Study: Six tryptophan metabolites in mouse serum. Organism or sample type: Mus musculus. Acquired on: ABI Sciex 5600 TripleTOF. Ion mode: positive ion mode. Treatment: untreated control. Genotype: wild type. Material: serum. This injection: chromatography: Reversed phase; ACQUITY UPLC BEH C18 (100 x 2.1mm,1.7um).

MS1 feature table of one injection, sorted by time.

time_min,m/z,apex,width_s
19.56,346.7895,6.4e2,10
19.56,370.8360,5.8e2,21
19.56,359.8171,5.6e2,10
19.56,537.7162,4.1e2,21
19.56,379.7820,4.1e2,14
19.56,527.6918,3.8e2,14
19.56,508.7143,3.7e2,10
19.56,369.7588,3.7e2,12
19.56,247.8927,3.7e2,17
19.56,360.8099,3.6e2,19
19.56,479.7136,3.5e2,26
19.56,391.7890,3.5e2,14
19.56,401.7592,3.4e2,24
19.56,150.9300,3.0e2,14
19.56,387.8150,2.8e2,14
19.56,155.9706,2.5e2,17
19.56,445.7555,2.5e2,19
19.56,358.1960,2.5e2,24
19.60,126.9692,1.0e3,36
19.60,172.9770,9.9e2,29
19.60,420.7888,7.3e2,19
19.60,149.9563,6.4e2,29
19.60,255.8347,4.4e2,26
19.60,463.7157,3.0e2,17
19.60,153.9827,2.2e2,19
19.60,410.2853,2.1e2,17
19.64,109.9436,1.4e3,31
19.64,127.4571,5.9e2,26
19.64,492.8177,4.4e2,24
19.64,743.5153,3.5e2,14
19.64,338.2201,3.2e2,17
19.64,394.7895,2.8e2,21
19.64,418.2493,2.6e2,33
19.64,55.0079,2.4e2,29
19.64,79.9421,2.4e2,21
19.68,123.9650,1.2e3,29
19.68,513.8179,1.1e3,24
19.68,90.4895,8.6e2,24
19.68,104.9581,6.8e2,29
19.68,335.7941,4.0e2,24
